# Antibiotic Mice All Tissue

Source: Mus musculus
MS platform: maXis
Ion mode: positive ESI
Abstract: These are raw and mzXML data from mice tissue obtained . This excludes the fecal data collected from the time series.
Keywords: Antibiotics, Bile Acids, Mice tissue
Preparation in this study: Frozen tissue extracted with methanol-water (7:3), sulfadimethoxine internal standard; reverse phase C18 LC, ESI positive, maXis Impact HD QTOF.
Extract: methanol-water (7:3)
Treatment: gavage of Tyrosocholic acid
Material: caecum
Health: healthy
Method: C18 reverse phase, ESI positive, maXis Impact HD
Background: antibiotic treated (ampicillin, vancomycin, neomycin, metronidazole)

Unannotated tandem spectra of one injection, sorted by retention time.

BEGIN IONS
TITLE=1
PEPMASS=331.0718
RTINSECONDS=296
103.0521 47
107.0884 41
118.0376 53
121.0312 48
130.0732 42
141.0509 79
145.1061 124
153.1320 59
159.0250 71
159.1212 58
166.0699 82
167.0526 72
168.0704 81
170.0576 74
173.0518 47
174.0337 45
175.1162 45
181.1237 57
182.0614 241
182.0990 51
183.0643 42
184.0742 69
194.0512 130
196.0544 40
200.0353 70
214.0204 45
223.1504 40
228.0462 999
228.9512 45
229.0500 264
230.0438 81
231.0424 42
257.9866 40
272.1793 41
END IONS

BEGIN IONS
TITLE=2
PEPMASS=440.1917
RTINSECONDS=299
106.0469 54
117.0339 61
129.0646 44
145.0253 135
165.0933 46
177.0527 999
178.0562 156
261.0171 43
265.1465 43
325.0993 82
END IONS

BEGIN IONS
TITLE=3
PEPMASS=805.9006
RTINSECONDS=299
86.0968 94
116.0674 68
163.0582 126
175.1051 322
229.1468 64
232.1248 569
233.1314 132
257.1614 107
259.0882 65
260.1039 91
264.8395 71
299.1706 65
302.1432 72
303.1605 999
304.1617 150
305.1697 56
313.1381 58
330.1243 401
385.1624 58
401.1607 854
402.1646 185
416.2426 99
432.2373 66
487.2488 57
500.1642 75
500.2306 538
501.2300 185
563.3197 68
569.2417 101
575.3181 57
587.2330 115
587.2722 167
678.3508 76
716.3124 102
717.3193 130
719.3694 60
END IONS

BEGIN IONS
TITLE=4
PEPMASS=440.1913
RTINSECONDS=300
145.0284 310
177.0529 999
178.0537 71
254.1522 49
308.0637 66
325.0978 40
337.2304 162
351.0774 86
422.1494 42
END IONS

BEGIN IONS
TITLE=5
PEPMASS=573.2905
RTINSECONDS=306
116.0692 168
117.0737 48
120.0832 81
159.0880 56
170.0779 55
172.0925 67
173.1272 65
204.0951 51
221.1303 70
233.1732 43
237.1824 42
263.1352 599
264.1017 41
264.1418 88
267.1330 60
283.1606 999
284.1604 181
311.1563 840
312.1568 195
313.1707 72
357.2292 44
458.2239 421
459.2175 102
460.2190 46
571.3254 69
END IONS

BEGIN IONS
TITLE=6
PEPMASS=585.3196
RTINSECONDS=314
86.0946 79
91.0593 54
107.0885 91
116.0713 71
129.0985 86
130.0864 81
136.0739 62
141.0138 68
151.0753 57
159.0873 140
159.1132 74
166.0612 54
168.1042 65
171.1125 115
177.0548 66
201.1237 66
202.1215 56
216.0991 999
217.0773 59
217.1073 193
240.1371 55
261.2156 58
274.0887 61
293.1439 55
296.1424 79
297.1679 83
299.2332 77
318.1483 55
329.1806 562
330.1780 169
357.1741 164
470.2759 87
476.0194 64
479.2612 60
493.2169 59
558.0075 71
END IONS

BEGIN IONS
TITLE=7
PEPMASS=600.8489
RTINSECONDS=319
136.0753 71
141.0649 101
143.1167 212
147.1098 98
159.0744 177
171.1122 113
185.1252 137
187.0706 561
240.1291 81
242.1429 170
244.0888 999
245.0935 93
278.1486 169
286.1380 153
299.1366 117
311.1672 531
312.1629 70
329.1792 565
330.1791 86
339.1648 89
355.1948 116
355.2303 87
357.1694 324
383.2575 173
391.2361 174
392.2430 106
400.2099 201
428.2082 206
429.2212 87
454.2919 70
513.2766 74
523.2924 74
541.2858 109
547.3179 256
548.3251 117
549.3220 111
END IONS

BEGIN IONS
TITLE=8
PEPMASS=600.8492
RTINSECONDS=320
86.0969 83
141.0672 127
143.1172 185
147.1091 134
159.0753 202
171.1102 106
185.1262 157
187.0682 268
242.1468 121
244.0906 999
245.0923 100
270.1805 123
278.1501 147
286.1353 139
299.1361 771
300.1419 122
303.1313 234
311.1657 353
312.1537 81
329.1780 514
330.1754 80
339.1647 77
355.2278 82
357.1722 232
358.1787 91
383.1885 95
383.2607 80
391.2364 156
400.2119 132
410.1886 148
428.2045 309
454.2967 143
541.2897 83
542.2950 89
547.3179 373
548.3256 119
END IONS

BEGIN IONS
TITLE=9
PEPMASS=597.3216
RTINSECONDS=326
86.0982 148
93.0439 53
116.0701 61
120.0823 71
123.0834 81
129.1046 120
147.1148 62
159.0761 65
173.1254 46
182.0925 55
187.0675 108
201.0820 63
210.0899 929
211.0932 96
217.0950 59
226.1073 63
228.1054 65
229.1521 94
238.0826 999
239.0876 223
242.1481 70
244.0900 118
256.0916 308
257.0919 98
270.1645 51
272.1509 50
278.1508 120
323.1377 63
323.1718 614
324.1661 93
326.1674 49
333.1522 64
351.1655 239
352.1736 81
438.2548 51
573.3106 49
END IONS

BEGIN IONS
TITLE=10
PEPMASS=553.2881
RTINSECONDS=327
84.0798 70
85.0272 217
91.0508 83
93.0725 131
95.0883 80
122.0269 191
130.0860 251
132.0903 75
133.1003 78
135.1128 82
144.1041 167
145.0616 74
147.1108 105
157.0476 202
157.0952 76
161.1263 78
163.1039 78
175.1127 84
183.0635 76
184.0677 143
185.1582 76
187.1467 146
188.1512 98
189.1571 72
199.1072 71
201.1580 135
246.0806 72
247.0911 84
274.1037 149
288.2027 78
331.1854 205
333.0865 82
376.2466 110
392.2685 75
535.3331 72
553.2876 999
END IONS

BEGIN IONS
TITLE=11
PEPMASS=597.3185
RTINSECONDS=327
84.0857 78
116.0690 95
120.0773 59
124.0895 59
129.1028 200
130.0857 76
133.0985 92
169.0741 64
185.1625 59
187.0618 63
197.0770 72
199.1711 74
202.0846 95
210.0887 624
211.0944 172
229.1559 92
232.1318 77
235.1099 62
237.1026 76
238.0835 999
239.0842 300
255.1109 88
255.1773 59
256.0930 285
276.1262 77
297.0981 75
308.2578 87
323.1726 550
324.1829 108
355.2274 110
367.1643 60
383.1775 60
429.2763 63
465.1510 64
476.6931 67
594.3364 67
END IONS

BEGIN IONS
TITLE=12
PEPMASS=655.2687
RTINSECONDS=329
89.0427 26
109.0735 27
120.0808 50
127.0863 28
129.0972 24
132.0794 31
138.0907 29
159.0894 40
165.0925 28
171.1219 27
176.0680 24
177.0583 27
197.0739 30
199.0705 29
200.1430 25
226.1185 27
232.0289 26
244.0887 31
255.1667 39
262.1472 24
263.1091 30
270.1662 26
271.0310 28
302.0978 25
319.1106 26
361.1953 29
374.1733 24
383.1505 24
397.2157 25
481.2876 33
496.1340 24
533.3325 29
547.3333 25
640.3356 27
653.3412 26
655.2642 999
END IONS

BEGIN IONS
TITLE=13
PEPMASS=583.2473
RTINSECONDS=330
86.0958 43
110.0729 83
111.0428 41
121.1027 43
129.0965 66
147.1066 44
149.0927 40
152.1018 43
157.0961 53
159.0876 53
209.0941 42
226.0820 40
227.1107 41
228.1189 59
230.2033 44
235.1077 45
239.1098 50
244.0963 40
251.1077 63
253.1339 42
271.1437 53
279.1076 41
286.1320 53
297.0773 62
297.1192 999
298.1247 134
299.1306 60
324.1386 46
386.2078 40
466.2437 56
524.2247 41
538.1644 49
583.2462 332
END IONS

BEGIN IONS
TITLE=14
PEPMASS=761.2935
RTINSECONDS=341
287.1371 48
299.1347 999
300.1389 161
475.1663 543
476.1707 159
END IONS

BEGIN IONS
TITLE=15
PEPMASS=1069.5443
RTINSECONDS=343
109.1057 69
127.0424 160
129.0547 85
145.0480 184
157.0787 59
159.0247 67
163.0354 63
177.1656 99
203.1741 118
207.0658 58
217.1593 77
217.1971 108
229.2012 70
273.0933 57
305.0820 109
323.0901 67
365.3173 60
405.3456 414
406.3472 84
423.3578 999
424.3578 299
425.3634 93
441.3694 110
460.7729 58
486.2202 64
549.4153 86
567.3641 70
567.4022 246
568.4092 118
582.3791 65
585.4161 73
599.3855 126
665.3178 62
734.9925 75
812.8707 58
930.5361 80
END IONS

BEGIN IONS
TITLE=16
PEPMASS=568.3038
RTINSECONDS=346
113.0234 44
116.0744 41
129.1009 84
141.0161 92
151.0749 999
152.0746 55
163.1491 40
175.0750 245
177.0889 134
191.1030 360
192.1121 72
198.0906 91
201.1175 40
211.1465 45
217.0808 74
219.1358 68
226.0818 115
227.0875 46
227.1346 40
232.1388 40
247.0923 108
291.0837 100
357.2450 91
440.2598 62
END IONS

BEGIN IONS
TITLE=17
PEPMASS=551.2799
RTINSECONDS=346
141.0211 74
151.0741 999
152.0794 144
165.0905 52
175.0739 214
177.0865 99
189.0854 44
191.1039 280
192.1080 73
205.1182 124
207.1346 42
215.1359 40
216.0733 66
217.0808 204
247.0956 107
255.1008 83
440.2562 47
END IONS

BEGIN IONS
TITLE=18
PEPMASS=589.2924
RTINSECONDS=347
129.1041 60
135.1094 63
143.1119 62
172.0661 64
176.1438 76
177.1658 60
179.1634 60
184.1035 66
185.1263 129
223.1534 63
226.0877 63
227.1004 65
228.1309 64
246.0955 72
266.0774 104
271.2100 76
276.2057 71
279.1693 79
333.1539 160
344.1498 65
360.1656 74
364.2169 71
374.2365 60
379.1619 239
399.3235 84
431.1838 69
446.2319 167
447.2316 130
456.9599 71
467.2647 69
474.2291 66
492.2363 393
493.2356 123
505.2387 70
512.2014 70
589.2914 999
END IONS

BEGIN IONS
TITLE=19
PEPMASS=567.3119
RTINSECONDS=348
84.0841 51
86.0949 76
97.0309 51
99.0568 62
120.0887 101
144.0854 54
151.0721 90
152.0674 49
175.1459 47
177.0531 47
183.1535 62
189.0809 47
191.1041 105
198.0895 694
199.0900 118
212.1228 58
226.0824 999
227.0865 316
229.1165 55
251.1504 51
264.0924 49
265.1656 53
283.0433 58
295.1736 61
296.1522 50
329.2257 64
333.1668 48
339.1311 58
339.1656 95
341.1684 58
357.1743 52
409.2267 57
424.2508 51
474.2114 51
549.3303 51
565.3376 66
END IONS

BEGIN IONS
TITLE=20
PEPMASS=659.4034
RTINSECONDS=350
86.0982 85
87.0533 58
121.1043 73
127.1274 51
141.0139 85
148.0058 67
161.0900 59
165.0878 53
173.1277 81
180.1756 63
181.0994 107
187.1113 90
195.0939 71
201.1241 145
204.1805 61
205.1537 52
217.0201 71
219.1044 51
229.1558 58
251.1525 96
273.1225 69
288.1632 71
289.1695 51
307.1989 61
326.1609 52
399.2192 69
400.2277 51
408.1771 58
439.2398 54
504.3273 53
543.3115 53
556.2960 66
562.2609 74
656.3695 89
656.4060 110
659.4065 999
END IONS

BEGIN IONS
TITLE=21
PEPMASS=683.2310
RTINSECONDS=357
84.0461 80
86.0980 74
107.0871 43
110.0595 41
129.0997 54
131.0697 42
152.0732 43
207.0199 42
212.1002 62
224.1381 41
252.1113 59
263.1445 40
287.1333 42
299.0854 103
299.1357 999
300.1412 250
301.1481 88
302.1296 44
397.1076 108
397.2365 40
398.1105 52
622.0217 80
END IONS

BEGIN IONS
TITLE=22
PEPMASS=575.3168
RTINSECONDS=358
110.0724 41
116.0739 86
124.1064 44
135.1173 43
158.0942 57
172.1116 109
173.1162 40
198.1278 41
206.0956 114
271.1765 999
272.1787 140
299.1711 332
319.1800 140
320.1802 96
399.2404 229
400.2466 108
412.2546 60
END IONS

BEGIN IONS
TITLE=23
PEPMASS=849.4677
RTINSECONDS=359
119.0816 93
229.1538 43
279.1649 62
287.1711 52
315.1662 76
412.2130 73
415.2059 114
416.2133 65
437.1870 999
438.1932 166
480.2423 354
481.2458 157
525.3077 44
541.3387 43
569.3322 98
621.3206 96
734.4059 45
END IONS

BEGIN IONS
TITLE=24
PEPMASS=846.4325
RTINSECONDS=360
119.0847 771
120.0873 128
135.0791 323
147.0627 79
281.1327 249
282.1415 43
315.1607 50
415.2045 999
416.2111 245
417.2118 46
437.1871 332
480.2379 56
END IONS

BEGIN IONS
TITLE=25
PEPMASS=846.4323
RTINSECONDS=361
83.0505 58
101.0727 44
107.0846 73
119.0848 999
120.0905 164
135.0788 434
147.0578 61
175.0665 60
248.1261 49
281.1348 180
282.1374 115
295.1129 51
415.2050 963
416.1601 66
416.2052 193
417.2020 56
433.2608 59
437.1886 600
438.1915 73
456.2463 53
481.2408 44
END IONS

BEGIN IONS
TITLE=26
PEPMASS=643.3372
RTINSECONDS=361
102.0510 52
105.0710 52
120.0566 54
136.0777 63
142.9420 46
151.0750 233
159.0746 55
161.0890 65
163.0583 56
173.0992 59
215.1306 55
229.1475 56
239.1686 66
261.1603 58
271.1328 57
283.0152 308
303.2317 62
313.1503 68
317.2452 76
338.1376 48
355.1006 49
361.2694 55
362.2231 52
411.2009 59
436.2295 49
438.2223 51
454.2932 62
462.1922 48
467.2495 48
467.3058 999
468.2455 53
468.3126 354
469.3048 82
483.2748 52
495.2145 53
643.3444 127
END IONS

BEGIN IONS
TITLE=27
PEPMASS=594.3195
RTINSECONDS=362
110.0710 156
120.0858 75
125.0607 84
126.0227 57
135.1110 68
149.1302 140
150.1241 66
151.0756 999
152.0825 215
154.1646 71
161.0935 101
171.1077 59
173.1279 58
175.0478 65
175.0753 275
181.0152 59
181.1221 58
191.1047 415
192.1094 167
195.1372 135
202.1196 59
205.1216 242
217.0815 97
247.0907 90
255.0954 69
257.1380 67
263.1580 83
263.2010 140
285.1797 68
291.0830 129
337.2690 84
437.2416 63
457.1870 64
462.8668 58
466.2677 78
482.2309 62
END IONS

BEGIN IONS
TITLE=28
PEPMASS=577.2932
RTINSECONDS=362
95.0858 60
116.0632 41
123.1140 62
131.0795 44
149.1309 58
151.0733 999
152.0793 128
159.0889 46
165.0877 40
175.0719 330
177.0863 95
188.1115 66
191.1030 440
192.1115 46
199.1114 57
203.0781 43
205.1181 183
206.1216 61
216.0750 57
217.0832 358
218.0839 105
239.1174 43
241.1942 42
247.0915 225
248.0946 57
255.1091 56
255.2061 86
263.1947 118
264.1724 40
264.2077 42
291.0812 119
292.1724 44
337.2086 42
399.2399 51
401.2567 94
END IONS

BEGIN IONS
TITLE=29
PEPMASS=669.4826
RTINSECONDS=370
103.0594 35
104.1067 44
127.0842 53
129.0999 129
135.1143 35
141.0196 41
144.0798 34
157.0882 45
165.0903 44
167.1372 35
177.1042 40
184.0719 65
186.0850 35
188.1448 43
199.1716 43
201.1221 54
224.0854 34
235.1223 43
243.1321 36
254.1969 46
273.1095 47
279.2357 37
332.2094 36
341.1822 40
372.1689 45
372.2549 44
439.3477 34
548.2861 34
614.3268 36
622.0103 40
622.0367 51
669.4841 999
END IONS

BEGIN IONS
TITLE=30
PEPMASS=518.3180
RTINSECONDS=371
104.1060 189
124.9986 186
146.9810 53
184.0697 999
185.0715 77
END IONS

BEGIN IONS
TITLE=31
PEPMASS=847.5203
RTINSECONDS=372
181.0997 71
201.1127 132
229.1509 201
271.1384 61
279.1666 95
287.1717 143
288.1765 76
293.2384 74
299.1330 83
315.1635 329
316.1767 60
343.1713 75
345.2109 85
381.2044 87
384.2239 198
412.2213 100
417.2104 64
428.2479 108
429.2546 91
438.2396 79
456.2379 105
462.2379 88
480.2450 999
481.2423 270
497.3122 143
525.3072 213
526.2948 60
541.2999 97
541.3359 115
550.2926 67
569.3308 126
593.3319 80
621.3224 161
734.4039 169
735.4109 135
847.5222 185
END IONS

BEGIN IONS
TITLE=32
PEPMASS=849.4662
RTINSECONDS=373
86.0975 52
104.1073 56
116.0683 40
229.1554 120
271.1391 46
279.1697 54
287.1731 271
288.1714 50
315.1644 271
316.1725 71
343.1560 46
384.2223 130
412.2092 158
428.2505 75
436.2212 55
438.2379 46
456.2448 76
480.2435 999
481.2460 171
482.2471 83
497.3046 50
525.2984 58
541.3292 129
549.2952 54
569.3164 89
593.3335 53
621.3295 70
622.3222 48
734.3981 100
735.4073 68
END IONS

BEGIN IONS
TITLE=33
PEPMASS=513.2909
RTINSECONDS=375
86.0973 47
104.1062 645
146.9798 73
311.2570 67
457.2251 999
458.2262 52
END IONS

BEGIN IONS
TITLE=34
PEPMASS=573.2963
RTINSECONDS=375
86.0965 48
95.0838 43
98.9841 97
155.0081 178
172.0702 45
173.0143 41
239.2336 74
313.2690 999
314.2708 277
517.2943 59
END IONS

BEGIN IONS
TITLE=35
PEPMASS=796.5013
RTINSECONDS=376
86.0968 43
104.1057 519
105.1098 43
214.0946 48
246.1004 41
268.1672 48
457.2254 589
458.2234 90
459.2274 43
494.3130 54
505.2916 43
516.1782 48
516.2244 68
516.2974 999
517.3092 221
518.2968 62
776.7122 43
END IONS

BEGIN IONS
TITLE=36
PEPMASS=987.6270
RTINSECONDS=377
104.1044 187
184.0751 242
215.1350 44
223.0565 44
248.0655 44
267.1411 51
302.1159 47
307.1949 44
337.2647 60
411.1978 53
476.3024 149
494.3185 999
495.3194 346
516.3016 207
517.2805 70
517.3112 61
522.2474 50
531.2687 44
541.3549 48
597.4069 59
673.7846 61
952.8412 47
964.9577 59
987.6235 129
END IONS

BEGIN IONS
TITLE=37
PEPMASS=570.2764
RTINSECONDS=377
98.9843 144
106.0475 41
109.0975 59
119.0845 64
126.0259 41
134.0256 48
145.0980 59
151.1299 42
155.0075 164
159.1174 118
173.0187 101
184.0800 40
200.0700 40
201.1147 40
215.1794 40
239.2287 49
261.0302 59
299.2498 49
313.2683 999
314.2786 68
380.3222 40
385.2298 41
386.2805 54
END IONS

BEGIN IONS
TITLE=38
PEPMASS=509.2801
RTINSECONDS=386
95.0837 61
97.0957 46
98.9833 167
105.0688 40
109.0990 99
121.1012 72
125.0001 70
129.1040 43
135.1129 47
147.1156 93
150.0599 46
155.0077 196
158.0950 46
165.1628 59
170.1168 41
173.0170 53
184.0703 999
185.0737 135
186.0761 55
209.1837 47
263.2264 59
337.2696 339
338.2737 67
END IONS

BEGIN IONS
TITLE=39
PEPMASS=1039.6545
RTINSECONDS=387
104.1057 51
184.0692 41
520.3315 999
521.3351 279
522.3382 46
1039.6572 256
END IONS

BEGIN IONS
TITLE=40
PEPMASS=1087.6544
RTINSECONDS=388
104.1055 609
105.1107 48
141.0952 52
184.0489 47
184.0697 165
258.0651 56
297.1278 47
313.2534 51
351.2636 46
463.2426 46
483.2361 87
486.2897 47
505.2986 50
520.2657 77
520.3312 999
521.3312 370
522.3452 92
525.3374 61
540.3002 51
542.3129 648
543.3146 198
544.3349 216
545.3467 50
550.2924 80
566.3141 122
568.2557 52
568.3293 984
569.3228 219
623.4413 46
1085.2347 51
1085.6642 65
1087.6606 404
END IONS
